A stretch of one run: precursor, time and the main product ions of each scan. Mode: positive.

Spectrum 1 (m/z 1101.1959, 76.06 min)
1084.3242 (100)
1083.2997 (33)
1072.3462 (3)
1069.4442 (3)
1067.4382 (4)
1066.2802 (18)
1065.1978 (4)
1059.2947 (5)
1056.8334 (3)
1055.6099 (4)
1052.2727 (3)
1048.4827 (8)
1047.5835 (4)
1043.1726 (8)
1042.0221 (14)
1041.3812 (16)
1023.0338 (2)
1010.9114 (6)
997.9290 (3)
996.9331 (3)
978.5027 (4)
969.9340 (2)
964.3842 (3)
919.1111 (10)
918.0933 (15)
847.9331 (3)
834.9060 (4)
827.9021 (2)
818.8729 (7)
817.7921 (5)
789.8259 (4)
760.6108 (5)
735.6350 (2)
701.6505 (3)
636.5430 (2)
580.5487 (3)

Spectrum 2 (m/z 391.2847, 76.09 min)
373.2497 (6)
331.3405 (3)
279.1494 (100)
277.9243 (2)
261.0793 (24)
167.0479 (18)
149.0121 (86)
113.0918 (29)

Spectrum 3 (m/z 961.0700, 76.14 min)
961.0706 (100)
944.0698 (2)
943.0601 (18)
942.0557 (32)
920.5113 (1)
651.7256 (5)
650.7253 (2)
648.7303 (23)
647.7276 (63)
646.7219 (25)
633.7114 (4)
604.9994 (1)
460.2733 (1)
362.9776 (2)
353.3958 (6)
352.3944 (8)
320.1197 (1)
304.1598 (1)
200.8248 (1)
109.1022 (1)

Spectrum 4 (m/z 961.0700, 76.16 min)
944.9680 (23)
943.9117 (100)
943.1141 (43)
942.2587 (40)
926.9271 (8)
925.8927 (26)
924.7581 (5)
901.7693 (6)
900.9137 (10)
773.8070 (5)
661.8026 (25)
660.7708 (8)
659.7430 (7)
648.8777 (6)
647.8621 (11)
646.9202 (10)
633.7799 (6)
605.6548 (9)
604.7351 (6)
577.6705 (8)

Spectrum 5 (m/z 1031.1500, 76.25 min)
1021.9299 (9)
1018.5081 (5)
1017.2360 (5)
1014.1859 (100)
1013.0583 (38)
1012.3716 (7)
996.0958 (14)
994.9130 (6)
987.2908 (5)
973.9978 (4)
972.0293 (14)
971.2941 (14)
969.8408 (6)
967.1305 (6)
954.7072 (4)
953.8173 (5)
916.2229 (4)
910.8793 (7)
860.1888 (4)
829.4218 (8)
821.8788 (5)
805.5594 (5)
800.5890 (4)
790.8131 (6)
757.9379 (5)
731.8334 (6)
723.7926 (4)
692.6516 (6)
691.0628 (5)
610.6345 (5)
605.0217 (5)
595.5175 (4)
542.5013 (7)
504.5979 (8)
473.3500 (4)
337.3903 (7)

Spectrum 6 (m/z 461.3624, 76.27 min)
453.0683 (5)
452.0681 (3)
444.2664 (33)
443.3283 (85)
433.3843 (4)
432.2719 (3)
426.3386 (4)
425.2692 (4)
419.4329 (4)
418.3904 (4)
417.2844 (7)
405.4593 (4)
403.2883 (20)
402.2927 (11)
401.2287 (26)
390.2459 (3)
388.3098 (4)
387.3982 (5)
357.1490 (4)
349.3460 (3)
345.1004 (6)
343.1662 (4)
330.3824 (5)
321.3237 (27)
307.2131 (39)
303.0834 (85)
290.0432 (4)
289.1059 (100)
269.2220 (7)
239.2116 (4)
237.1893 (4)
155.1167 (55)
149.0628 (10)
141.1866 (76)
99.0901 (22)
83.0808 (7)

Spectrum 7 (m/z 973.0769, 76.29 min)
956.1252 (100)
955.0792 (54)
941.1206 (3)
938.1271 (6)
937.0908 (2)
929.2250 (3)
928.3972 (3)
915.0546 (6)
913.9674 (5)
913.0588 (7)
899.7574 (4)
872.6455 (5)
858.9047 (2)
855.0319 (3)
853.8757 (3)
770.8092 (3)
769.7451 (2)
717.9186 (4)
714.7134 (4)
673.8230 (4)
664.7914 (4)
661.0126 (3)
648.6653 (6)
631.8132 (4)
629.7783 (2)
618.7784 (4)
615.3372 (3)
609.0962 (3)
608.0323 (4)
605.6666 (2)
603.9034 (3)
590.9707 (4)
573.5439 (3)
520.5644 (3)
338.3963 (4)
300.3739 (3)

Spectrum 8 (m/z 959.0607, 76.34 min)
950.5950 (3)
942.8151 (10)
942.0713 (100)
941.0898 (50)
925.2701 (5)
924.1462 (6)
923.0704 (3)
917.3263 (3)
900.7268 (3)
899.9946 (3)
899.0411 (6)
882.6938 (2)
873.7532 (3)
827.4967 (3)
732.0490 (4)
687.6531 (3)
659.5948 (22)
657.7214 (3)
647.9244 (10)
646.8059 (15)
633.7407 (2)
631.6018 (7)
603.5988 (11)
337.1045 (3)

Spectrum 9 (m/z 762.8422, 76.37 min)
762.8511 (4)
356.3896 (70)
338.3788 (7)
300.3281 (2)
186.0783 (9)
185.0774 (22)
184.0737 (100)
125.0001 (6)

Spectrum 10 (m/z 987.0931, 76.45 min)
987.0980 (21)
970.2159 (100)
969.2321 (28)
968.1833 (5)
952.0797 (3)
927.1200 (2)
687.8218 (4)
603.7609 (4)

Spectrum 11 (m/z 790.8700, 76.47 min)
790.8759 (22)
534.5999 (2)
338.3784 (12)
300.3263 (100)
282.3156 (3)
186.0780 (5)
185.0773 (14)
184.0736 (67)

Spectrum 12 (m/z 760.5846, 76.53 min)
742.8463 (4)
702.6699 (5)
505.2325 (3)
504.3979 (2)
281.1682 (3)
184.8295 (2)
184.0289 (100)

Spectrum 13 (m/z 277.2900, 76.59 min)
260.2840 (3)
259.2019 (10)
235.2380 (5)
219.1715 (3)
217.1118 (2)
203.1887 (2)
146.1816 (100)
132.1320 (39)

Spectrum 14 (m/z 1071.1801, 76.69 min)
1054.2074 (100)
1053.3590 (58)
1041.4474 (5)
1036.0054 (12)
1030.5126 (4)
1027.3180 (7)
1018.1691 (7)
1015.5615 (5)
1013.9062 (4)
1013.1272 (19)
1012.1359 (15)
1011.0498 (16)
995.0675 (7)
982.8270 (4)
971.0795 (5)
964.4060 (6)
956.0051 (6)
954.0057 (5)
937.8964 (5)
895.8632 (4)
857.6356 (5)
844.0198 (6)
836.1366 (4)
830.8813 (8)
827.0035 (14)
772.8226 (6)
745.9254 (8)
664.4852 (5)
653.3657 (5)
626.0522 (6)
511.6039 (6)
407.3467 (9)
339.6815 (4)
309.3364 (5)
227.9709 (4)
211.1884 (6)

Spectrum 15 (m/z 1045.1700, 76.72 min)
1028.3407 (45)
1027.3572 (100)
1010.2601 (9)
1009.2935 (19)
999.5884 (12)
988.2964 (11)
986.9381 (19)
985.9172 (10)
985.1205 (41)
982.2616 (8)
957.4387 (12)
934.2196 (9)
932.0514 (13)
915.3694 (16)
896.4600 (11)
886.4467 (9)
878.1550 (10)
871.0916 (12)
869.8462 (9)
863.0613 (9)
835.6296 (12)
772.8018 (7)
764.8164 (10)
753.9734 (9)
750.7208 (11)
744.1445 (8)
733.7406 (8)
660.7118 (10)
648.8062 (25)
609.9749 (10)
600.6158 (7)
579.1700 (8)
501.7736 (10)
457.3393 (7)
437.3091 (8)
433.4359 (8)

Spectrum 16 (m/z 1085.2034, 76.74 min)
1082.6476 (6)
1068.2134 (72)
1067.2935 (100)
1055.8445 (6)
1053.3273 (9)
1050.3126 (27)
1049.1555 (9)
1043.0543 (17)
1028.2698 (9)
1026.9729 (13)
1025.9355 (13)
1025.1345 (33)
1022.9318 (14)
1007.1848 (6)
1000.9238 (8)
980.9794 (6)
973.1254 (12)
921.9480 (7)
903.2593 (8)
899.9956 (6)
895.8635 (6)
847.6982 (6)
832.8698 (10)
802.7227 (11)
790.9398 (6)
788.7766 (7)
783.6985 (5)
773.4587 (6)
657.9215 (6)
656.9348 (7)
559.7474 (7)
531.5845 (6)
530.6841 (8)
529.6860 (6)
500.5172 (7)
346.3948 (5)

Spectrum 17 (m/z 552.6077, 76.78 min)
535.6838 (63)
534.6987 (100)
496.3317 (12)
297.3629 (10)
296.3577 (45)

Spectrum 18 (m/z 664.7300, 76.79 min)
647.8407 (31)
646.8212 (48)
629.6371 (5)
608.4644 (100)
607.4430 (16)
552.3988 (14)
551.5193 (3)
353.4249 (3)
352.4175 (16)

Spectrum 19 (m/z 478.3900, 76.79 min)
437.8620 (3)
424.9597 (2)
419.8531 (100)
418.8566 (11)
415.0614 (2)
360.8395 (24)
337.2781 (3)
336.6973 (2)
322.9156 (30)
313.7012 (2)
304.9041 (14)
301.0758 (2)
216.2318 (2)
125.0604 (2)
106.9032 (2)

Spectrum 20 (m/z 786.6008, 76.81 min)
769.5211 (3)
768.8383 (6)
768.1104 (6)
728.5903 (17)
726.8713 (3)
645.7307 (2)
522.3586 (2)
184.0371 (100)

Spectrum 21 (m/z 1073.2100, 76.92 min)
1056.2668 (100)
1055.2202 (72)
1050.3818 (5)
1041.2227 (4)
1039.1031 (9)
1037.2034 (12)
1015.0464 (10)
1014.1111 (19)
1012.7382 (26)
1010.3331 (10)
997.4519 (9)
959.3379 (11)
917.0475 (6)
908.7573 (5)
892.0504 (7)
891.2570 (10)
890.1490 (13)
884.7562 (5)
871.8801 (6)
863.2891 (4)
842.9785 (5)
816.2032 (5)
808.8293 (6)
790.7565 (7)
781.8628 (4)
767.1128 (7)
744.6925 (4)
725.8029 (6)
716.5507 (5)
704.8409 (5)
682.5861 (8)
528.7153 (5)
514.7809 (4)
512.3569 (8)
484.4934 (7)
433.3362 (6)

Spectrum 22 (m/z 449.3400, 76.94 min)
433.1423 (10)
432.2642 (24)
431.3511 (100)
414.4933 (7)
413.3640 (10)
408.3610 (5)
407.4128 (4)
406.3990 (11)
405.4462 (7)
403.4855 (5)
402.3944 (3)
392.7278 (7)
391.3281 (23)
389.9243 (7)
389.2465 (30)
377.1577 (7)
375.4073 (4)
373.2176 (3)
364.2323 (4)
360.2231 (4)
337.3559 (4)
335.3704 (5)
331.3334 (7)
330.2751 (7)
324.7969 (3)
309.2803 (12)
308.1931 (13)
307.1753 (4)
291.1745 (40)
290.2059 (39)
289.2568 (9)
279.2487 (4)
255.2670 (4)
165.1907 (3)
143.1747 (7)
141.1744 (27)

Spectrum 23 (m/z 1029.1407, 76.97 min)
1013.1556 (4)
1012.2405 (100)
1011.3217 (39)
1010.2504 (3)
998.5206 (7)
997.4170 (2)
995.1371 (3)
987.9840 (3)
983.0063 (5)
970.9833 (3)
956.0062 (3)
953.5428 (3)
952.1597 (3)
914.8685 (4)
910.7230 (2)
899.3694 (3)
860.1187 (3)
834.3604 (3)
794.0945 (3)
774.6741 (4)
771.8429 (2)
747.3184 (3)
742.0741 (3)
682.0012 (4)
650.6706 (2)
640.5945 (3)
632.7348 (5)
609.5751 (4)
541.3055 (3)
535.4999 (2)
502.8131 (3)
475.8838 (4)
455.2862 (3)
389.1840 (2)
253.2822 (6)
228.1877 (2)

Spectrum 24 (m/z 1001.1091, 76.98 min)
992.8176 (6)
985.3263 (11)
984.0479 (95)
983.0859 (100)
971.0702 (9)
967.2959 (8)
965.2529 (10)
958.9852 (6)
955.1536 (8)
946.9886 (6)
941.8229 (15)
940.9611 (52)
902.7822 (16)
900.1195 (7)
885.7610 (9)
871.0845 (8)
836.5580 (8)
832.6614 (12)
815.2366 (9)
744.3083 (9)
742.8035 (7)
732.5811 (21)
718.9988 (13)
703.7434 (8)
698.6365 (11)
660.7324 (8)
658.5632 (7)
628.2679 (7)
563.7040 (7)
545.7250 (6)
463.7004 (7)
432.3510 (8)
426.5180 (7)
369.0125 (6)
338.3934 (6)
307.2382 (10)

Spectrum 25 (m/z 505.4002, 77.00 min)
497.1581 (12)
488.4469 (12)
487.4652 (100)
471.6701 (2)
470.5235 (5)
469.4952 (14)
464.1793 (3)
463.4551 (3)
461.3112 (3)
458.0043 (4)
453.2047 (3)
449.5033 (4)
448.1070 (5)
447.3783 (12)
446.4352 (10)
445.3170 (16)
431.4180 (6)
429.3778 (8)
421.3392 (4)
420.4782 (2)
417.3107 (11)
413.2041 (4)
393.2745 (3)
387.2177 (2)
377.4351 (2)
375.3016 (4)
365.2458 (3)
364.4069 (3)
356.2911 (3)
353.3232 (2)
348.2333 (4)
345.2930 (6)
309.3517 (3)
283.1603 (10)
281.1347 (8)
251.2258 (3)

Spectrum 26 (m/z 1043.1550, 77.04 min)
1026.2616 (100)
1025.1622 (86)
1008.1877 (14)
1000.5612 (7)
997.0154 (8)
985.7002 (7)
983.8806 (5)
982.9924 (20)
981.7832 (16)
957.8342 (5)
943.0607 (5)
941.3058 (6)
932.2935 (7)
917.9142 (7)
895.0022 (6)
894.3043 (5)
893.6603 (7)
890.1602 (6)
885.1428 (5)
870.0585 (8)
866.6154 (5)
823.6045 (8)
816.1580 (5)
810.1256 (6)
805.1257 (5)
798.9945 (6)
797.7098 (7)
791.8740 (5)
790.5809 (8)
782.9108 (5)
587.3383 (5)
543.2087 (7)
532.4455 (7)
519.8602 (5)
442.4472 (6)
396.0938 (5)

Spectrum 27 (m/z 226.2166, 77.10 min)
209.1818 (18)
208.1760 (28)
198.2400 (2)
185.1344 (3)
184.1659 (9)
169.2039 (3)
168.1640 (5)
167.1900 (100)
166.1422 (33)
155.1437 (4)
150.1342 (18)
124.1280 (3)
123.0808 (3)

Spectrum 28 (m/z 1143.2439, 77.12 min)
1134.9673 (24)
1133.5785 (27)
1127.3884 (7)
1126.6160 (61)
1125.9940 (100)
1125.0693 (41)
1109.9542 (11)
1108.3463 (10)
1102.1061 (15)
1101.0854 (6)
1100.3793 (7)
1099.2170 (12)
1084.8606 (25)
1083.9442 (26)
1083.2593 (25)
1068.8612 (10)
1055.2866 (8)
1011.0544 (8)
971.1382 (12)
918.6116 (9)
916.3397 (17)
897.2185 (12)
891.4817 (24)
870.8668 (15)
853.2716 (15)
808.6990 (30)
791.0074 (8)
595.5221 (11)
582.3874 (17)
561.3258 (9)
546.7479 (6)
516.5311 (8)
492.3573 (7)
449.2817 (9)
336.4033 (8)
300.3110 (7)

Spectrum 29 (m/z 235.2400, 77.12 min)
217.1954 (2)
207.0803 (3)
193.0204 (6)
179.1070 (4)
156.9994 (3)
118.1229 (100)
105.0337 (3)

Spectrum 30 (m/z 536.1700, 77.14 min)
476.8713 (23)
451.8649 (5)
435.8724 (2)
434.8602 (4)
433.8525 (2)
418.8611 (3)
417.8577 (43)
415.0370 (33)
392.8511 (6)
359.0289 (14)
358.8446 (12)
344.9768 (25)
341.0180 (6)
326.9649 (4)
322.9151 (6)
320.9198 (13)
304.9042 (2)
302.9090 (5)
299.0621 (100)
281.0515 (46)
261.9070 (3)
239.0954 (7)
225.0428 (5)
223.0637 (11)
221.0843 (9)
167.0557 (19)
149.0451 (54)

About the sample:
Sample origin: Homo sapiens
Acquired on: LTQ Orbitrap Velos
Sample: extract: MPLEx chloroform/methanol, lipid phase; material: primary human airway epithelial cells; method: lipidomics, positive mode, LC-MS/MS, LTQ Orbitrap Velos; treatment: mock infection; time: 0 h
Dataset: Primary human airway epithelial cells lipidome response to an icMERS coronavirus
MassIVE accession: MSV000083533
